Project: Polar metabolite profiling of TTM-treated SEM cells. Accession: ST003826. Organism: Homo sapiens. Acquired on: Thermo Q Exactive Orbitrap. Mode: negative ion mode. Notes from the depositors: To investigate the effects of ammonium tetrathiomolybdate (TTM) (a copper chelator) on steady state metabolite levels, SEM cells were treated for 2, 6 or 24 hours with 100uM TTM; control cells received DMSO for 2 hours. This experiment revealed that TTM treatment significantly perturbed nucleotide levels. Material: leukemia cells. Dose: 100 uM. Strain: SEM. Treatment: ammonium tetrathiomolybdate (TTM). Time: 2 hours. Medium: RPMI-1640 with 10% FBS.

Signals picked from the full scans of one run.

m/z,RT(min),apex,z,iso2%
139.999,6.63,2.2e6,-,-
291.035,6.63,1.9e6,-,-
329.051,6.63,1.9e6,1,-
395.062,6.63,1.6e6,-,-
463.089,6.63,1.2e6,-,-
246.066,6.63,9.5e5,-,-
290.056,6.63,8.1e5,-,-
409.079,6.63,7.9e5,-,-
203.056,6.63,6.9e5,-,-
449.074,6.63,6.4e5,-,-
219.014,6.63,6.2e5,-,-
537.089,6.63,5.9e5,-,-
197.030,6.63,5.8e5,-,-
367.051,6.63,5.5e5,-,-
379.978,6.63,5.5e5,-,-
126.019,6.63,4.6e5,-,-
153.030,6.63,4.6e5,-,-
262.056,6.63,4.5e5,-,-
285.061,6.63,4.4e5,-,-
352.067,6.63,4.3e5,-,-
315.035,6.63,4.2e5,-,-
462.093,6.63,3.7e5,-,-
359.079,6.63,3.6e5,-,-
253.035,6.63,3.6e5,-,-
244.045,6.63,3.5e5,-,-
136.040,6.63,3.1e5,-,-
218.066,6.63,3.1e5,-,-
124.988,6.65,2.2e6,-,-
168.030,6.65,9.8e5,-,-
217.052,6.65,9.4e5,-,-
306.054,6.65,9.0e5,-,-
232.046,6.65,6.7e5,-,-
183.030,6.65,6.2e5,-,-
102.019,6.65,5.8e5,-,-
381.084,6.65,5.6e5,-,-
256.046,6.65,5.3e5,-,-
233.066,6.65,4.7e5,-,-
220.082,6.65,4.2e5,-,-
323.040,6.65,4.1e5,-,-
129.055,6.65,3.8e5,-,-
151.040,6.65,3.7e5,-,-
495.079,6.65,3.7e5,-,-
283.045,6.65,3.6e5,-,-
234.033,6.65,2.7e5,-,-
341.051,6.65,2.7e5,-,-
162.040,6.67,3.0e6,-,-
351.073,6.67,1.3e6,-,-
271.045,6.67,1.1e6,-,-
439.036,6.67,7.6e5,-,-
220.046,6.67,7.6e5,-,-
187.042,6.67,7.4e5,-,-
393.084,6.67,5.8e5,-,-
202.072,6.67,3.9e5,-,-
509.094,6.67,3.4e5,-,-
303.035,6.67,2.7e5,-,-
145.050,6.67,2.5e5,-,-
139.003,6.69,8.0e5,-,-
433.079,6.69,7.1e5,-,-
95.014,6.69,6.4e5,-,-
166.014,6.69,5.9e5,-,-
218.038,6.69,5.8e5,-,-
261.024,6.69,5.0e5,-,-
357.046,6.69,4.1e5,-,-
227.019,6.69,3.2e5,-,-
230.989,6.71,1.9e6,-,-
232.973,6.71,1.8e6,-,-
309.984,6.71,1.8e6,-,-
261.042,6.71,1.8e6,-,-
293.175,6.71,1.5e6,-,-
361.077,6.71,1.4e6,-,-
233.981,6.71,1.4e6,-,-
200.017,6.71,1.4e6,-,-
154.963,6.71,1.2e6,-,-
227.067,6.71,1.0e6,-,-
395.175,6.71,8.5e5,-,-
87.045,6.71,6.6e5,-,-
435.077,6.71,5.5e5,-,-
373.077,6.71,4.7e5,-,-
185.045,6.71,4.7e5,-,-
137.035,6.71,4.2e5,-,-
112.040,6.71,4.2e5,-,-
433.097,6.71,4.2e5,-,-
226.035,6.71,4.1e5,-,-
436.077,6.71,3.7e5,-,-
167.035,6.71,3.6e5,-,-
311.040,6.71,3.3e5,-,-
203.036,6.73,3.4e6,-,-
187.024,6.73,3.4e6,-,-
237.061,6.73,1.9e6,-,-
156.030,6.73,1.2e6,-,-
289.037,6.73,8.3e5,-,-
245.066,6.73,7.5e5,-,-
240.051,6.73,5.7e5,-,-
243.050,6.73,5.5e5,-,-
493.100,6.73,4.1e5,-,-
332.070,6.73,3.6e5,-,-
181.014,6.73,3.4e5,-,-
125.035,6.73,3.1e5,-,-
335.016,6.73,2.6e5,-,-
169.025,6.73,2.5e5,-,-
289.056,6.75,2.6e6,-,-
155.046,6.75,2.6e6,-,-
203.019,6.75,2.4e6,-,-
277.056,6.75,1.8e6,-,-
198.040,6.75,1.5e6,-,-
249.061,6.75,1.5e6,-,-
126.905,6.75,1.4e6,-,-
172.030,6.75,1.3e6,-,-
319.047,6.75,1.2e6,-,-
397.025,6.75,8.9e5,-,-
191.056,6.75,7.7e5,-,-
202.040,6.75,6.6e5,-,-
387.820,6.75,6.4e5,-,-
361.041,6.75,5.6e5,-,-
405.067,6.75,4.9e5,-,-
363.074,6.75,4.7e5,-,-
301.037,6.75,4.5e5,-,-
211.024,6.75,4.1e5,-,-
381.969,6.75,3.9e5,-,-
421.098,6.75,3.9e5,-,-
481.099,6.75,3.8e5,-,-
405.084,6.75,3.0e5,-,-
376.069,6.75,2.8e5,-,-
259.026,6.75,2.7e5,-,-
345.082,6.75,2.7e5,-,-
111.045,6.75,2.6e5,-,-
395.099,6.75,2.4e5,-,-
204.051,6.77,6.9e5,-,-
378.056,6.77,4.4e5,-,-
380.986,6.77,4.3e5,-,-
397.062,6.77,3.9e5,-,-
393.067,6.77,3.4e5,-,-
169.098,6.77,3.4e5,-,-
154.051,6.77,3.4e5,-,-
132.030,6.79,8.5e5,-,-
462.056,6.79,5.8e5,-,-
401.053,6.79,5.6e5,-,-
387.038,6.79,5.2e5,-,-
232.054,6.79,5.0e5,-,-
158.046,6.79,4.3e5,-,-
293.034,6.79,3.9e5,-,-
134.046,6.79,3.8e5,-,-
358.077,6.79,2.2e5,-,-
463.053,6.81,2.4e6,1,-
363.037,6.81,2.3e6,1,-
433.043,6.81,1.2e6,-,-
437.074,6.81,9.9e5,-,-
505.063,6.81,8.0e5,-,-
304.048,6.81,6.3e5,-,-
362.041,6.81,6.2e5,-,-
332.030,6.81,5.2e5,-,-
417.048,6.81,4.7e5,-,-
127.076,6.81,4.7e5,-,-
432.046,6.81,4.1e5,-,-
317.032,6.81,3.6e5,-,-
238.035,6.81,3.5e5,-,-
246.042,6.81,3.2e5,-,-
194.045,6.81,3.2e5,-,-
84.009,6.81,3.1e5,-,-
377.053,6.83,3.5e6,-,-
556.981,6.83,3.5e6,1,-
323.025,6.83,3.3e6,1,-
330.015,6.83,2.8e6,-,-
305.032,6.83,2.5e6,1,-
244.014,6.83,2.4e6,-,-
275.979,6.83,2.3e6,-,-
419.063,6.83,2.3e6,-,-
333.027,6.83,2.2e6,-,-
554.983,6.83,2.2e6,-,-
277.037,6.83,2.0e6,-,-
349.058,6.83,2.0e6,-,-
273.976,6.83,1.9e6,-,-
361.057,6.83,1.8e6,-,-
347.042,6.83,1.3e6,-,-
246.030,6.83,1.0e6,-,-
376.057,6.83,8.6e5,-,-
275.057,6.83,7.5e5,-,-
192.981,6.83,7.3e5,-,-
276.042,6.83,5.5e5,-,-
346.047,6.83,4.7e5,-,-
332.042,6.83,4.7e5,-,-
375.037,6.83,2.9e5,-,-
298.056,6.83,2.7e5,-,-
161.002,6.83,2.6e5,-,-
276.053,6.84,3.1e6,-,-
71.014,6.84,2.1e6,-,-
116.071,6.84,2.1e6,-,-
354.067,6.84,1.7e6,-,-
72.993,6.84,1.0e6,-,-
348.062,6.84,7.4e5,-,-
355.051,6.84,7.0e5,-,-
283.264,6.84,6.4e5,-,-
127.040,6.84,4.8e5,-,-
115.003,6.84,4.5e5,-,-
392.099,6.84,3.8e5,-,-
431.063,6.84,3.7e5,-,-
256.236,6.84,3.3e5,-,-
118.004,6.84,3.3e5,-,-
525.008,6.84,3.2e5,-,-
292.067,6.84,2.9e5,-,-
236.077,6.84,2.5e5,-,-
144.030,6.86,9.1e5,-,-
393.095,6.86,6.3e5,-,-
231.031,6.86,3.6e5,-,-
350.090,6.86,3.6e5,-,-
189.040,6.88,2.0e6,-,-
171.066,6.88,1.2e6,-,-
304.035,6.88,6.9e5,-,-
394.079,6.88,6.2e5,-,-
280.103,6.88,3.5e5,-,-
100.985,6.88,3.4e5,-,-
151.026,6.88,3.3e5,-,-
350.062,6.88,3.3e5,-,-
270.072,6.90,2.2e6,-,-
122.085,6.90,2.1e6,-,-
174.040,6.90,7.1e5,-,-
380.100,6.90,6.8e5,-,-
441.088,6.90,6.3e5,-,-
409.062,6.90,6.1e5,-,-
308.070,6.90,4.8e5,-,-
409.078,6.90,3.6e5,-,-
197.045,6.90,3.2e5,-,-
195.029,6.90,3.2e5,-,-
332.061,6.90,3.1e5,-,-
335.089,6.90,3.1e5,-,-
130.051,6.90,2.7e5,-,-
131.035,6.92,2.8e6,-,-
309.082,6.92,1.6e6,-,-
221.066,6.92,1.4e6,-,-
161.045,6.92,1.1e6,-,-
240.062,6.92,6.2e5,-,-
225.040,6.92,3.2e5,-,-
186.040,6.94,4.7e5,-,-
387.056,6.94,4.5e5,-,-
365.009,6.94,3.5e5,-,-
320.079,6.94,3.5e5,-,-
229.986,6.96,3.1e6,-,-
166.054,6.96,2.1e6,-,-
336.074,6.96,1.4e6,-,-
479.084,6.96,1.2e6,-,-
361.022,6.96,1.0e6,-,-
364.069,6.96,8.8e5,-,-
463.088,6.96,6.4e5,-,-
351.979,6.96,5.9e5,-,-
254.066,6.96,5.9e5,-,-
241.035,6.96,5.0e5,-,-
213.051,6.96,3.9e5,-,-
493.099,6.96,3.9e5,-,-
99.045,6.96,2.6e5,-,-
157.014,6.96,2.3e5,-,-
87.009,6.98,2.4e6,-,-
313.020,6.98,1.2e6,-,-
593.958,6.98,1.1e6,-,-
220.082,6.98,5.3e5,-,-
172.958,6.98,4.5e5,-,-
350.079,6.98,4.5e5,-,-
392.063,6.98,3.8e5,-,-
296.475,6.98,3.8e5,-,-
86.025,6.98,3.4e5,-,-
393.048,6.98,3.3e5,-,-
167.035,6.98,3.2e5,-,-
96.009,6.98,3.2e5,-,-
268.046,6.98,3.1e5,-,-
232.082,6.98,3.0e5,-,-
290.068,6.98,2.9e5,-,-
111.020,6.98,2.9e5,-,-
305.087,6.98,2.8e5,-,-
294.993,6.98,2.8e5,-,-
160.061,6.98,2.5e5,-,-
270.101,6.98,2.2e5,-,-
307.066,7.00,3.0e6,-,-
337.058,7.00,1.2e6,-,-
334.077,7.00,5.9e5,-,-
85.029,7.00,5.8e5,-,-
239.019,7.00,3.7e5,-,-
372.970,7.00,3.6e5,-,-
223.024,7.00,3.1e5,-,-
365.089,7.00,3.1e5,-,-
255.050,7.00,3.0e5,-,-
333.057,7.00,2.8e5,-,-
185.986,7.00,2.3e5,-,-
184.061,7.00,2.2e5,-,-
152.995,7.02,1.9e6,-,-
343.067,7.02,6.4e5,-,-
124.040,7.02,6.1e5,-,-
187.072,7.02,5.6e5,-,-
142.051,7.02,5.5e5,-,-
284.077,7.02,3.4e5,-,-
302.051,7.02,3.1e5,-,-
439.036,7.02,3.0e5,-,-
226.035,7.02,3.0e5,-,-
178.043,7.02,2.6e5,-,-
402.104,7.02,2.2e5,-,-
359.062,7.04,3.3e6,1,-
318.082,7.04,4.8e5,-,-
253.035,7.04,4.4e5,-,-
273.025,7.04,3.5e5,-,-
275.077,7.04,2.6e5,-,-
351.092,7.04,2.4e5,-,-
285.061,7.04,2.1e5,-,-
351.073,7.06,1.1e6,-,-
333.082,7.06,1.1e6,-,-
257.030,7.06,7.5e5,-,-
391.088,7.06,6.0e5,-,-
300.072,7.06,5.6e5,-,-
140.035,7.06,4.7e5,-,-
391.052,7.06,4.3e5,-,-
365.072,7.06,4.0e5,-,-
346.077,7.06,3.4e5,-,-
433.098,7.06,3.3e5,-,-
393.104,7.06,3.3e5,-,-
378.085,7.06,3.0e5,-,-
311.040,7.06,3.0e5,-,-
235.045,7.08,2.7e6,-,-
287.040,7.08,1.7e6,-,-
120.070,7.08,1.5e6,-,-
363.056,7.08,9.7e5,-,-
363.093,7.08,8.9e5,-,-
243.014,7.08,7.1e5,-,-
304.067,7.08,5.1e5,-,-
166.998,7.08,4.3e5,-,-
435.077,7.08,4.1e5,-,-
197.009,7.08,4.1e5,-,-
475.001,7.08,3.5e5,-,-
196.025,7.08,3.5e5,-,-
337.077,7.08,3.1e5,-,-
188.056,7.08,3.1e5,-,-
282.061,7.08,2.7e5,-,-
327.056,7.08,2.6e5,-,-
172.044,7.08,2.6e5,-,-
96.977,7.08,2.5e5,-,-
278.059,7.08,2.4e5,-,-
215.019,7.09,3.0e6,1,-
331.067,7.09,2.9e6,1,-
229.035,7.09,1.7e6,-,-
347.062,7.09,1.1e6,-,-
377.072,7.09,1.0e6,-,-
445.098,7.09,8.9e5,-,-
214.035,7.09,7.0e5,-,-
200.056,7.09,5.9e5,-,-
272.041,7.09,4.5e5,-,-
262.056,7.09,4.4e5,-,-
298.002,7.09,4.4e5,-,-
285.025,7.09,4.1e5,-,-
330.083,7.09,3.3e5,-,-
371.062,7.09,3.3e5,-,-
308.051,7.09,3.1e5,-,-
344.098,7.09,2.4e5,-,-
289.028,7.11,3.5e6,1,-
213.040,7.11,3.2e6,1,-
247.045,7.11,3.0e6,-,-
349.077,7.11,2.1e6,-,-
175.024,7.11,1.6e6,-,-
220.046,7.11,1.0e6,-,-
221.030,7.11,9.0e5,-,-
299.040,7.11,8.9e5,-,-
321.082,7.11,8.4e5,-,-
113.024,7.11,7.5e5,-,-
155.035,7.11,7.1e5,-,-
139.040,7.11,6.9e5,-,-
245.038,7.11,6.8e5,-,-
237.124,7.11,6.7e5,-,-
343.030,7.11,5.9e5,-,-
187.097,7.11,5.6e5,-,-
419.083,7.11,5.5e5,-,-
181.014,7.11,4.7e5,-,-
458.902,7.11,4.3e5,-,-
345.046,7.11,4.3e5,-,-
388.088,7.11,3.7e5,-,-
263.077,7.11,3.1e5,-,-
218.066,7.11,3.0e5,-,-
401.072,7.11,2.9e5,-,-
407.083,7.11,2.8e5,-,-
239.140,7.11,2.8e5,-,-
449.093,7.11,2.8e5,-,-
411.077,7.11,2.7e5,-,-
171.030,7.13,1.5e6,-,-
303.072,7.13,1.3e6,-,-
125.024,7.13,1.3e6,-,-
143.035,7.13,7.9e5,-,-
153.019,7.13,6.0e5,-,-
141.019,7.13,5.5e5,-,-
133.014,7.13,4.8e5,-,-
405.084,7.13,3.9e5,-,-
109.029,7.13,3.8e5,-,-
153.030,7.13,3.6e5,-,-
342.083,7.13,3.1e5,-,-
151.040,7.13,2.8e5,-,-
360.094,7.13,2.7e5,-,-
790.940,7.15,2.9e6,-,-
259.977,7.15,2.0e6,-,-
222.061,7.15,6.2e5,-,-
137.024,7.15,5.7e5,-,-
246.061,7.15,5.6e5,-,-
157.050,7.15,3.9e5,-,-
95.014,7.15,3.2e5,-,-
328.067,7.15,3.1e5,-,-
236.077,7.15,2.6e5,-,-
227.019,7.15,2.4e5,-,-
197.045,7.15,2.3e5,-,-
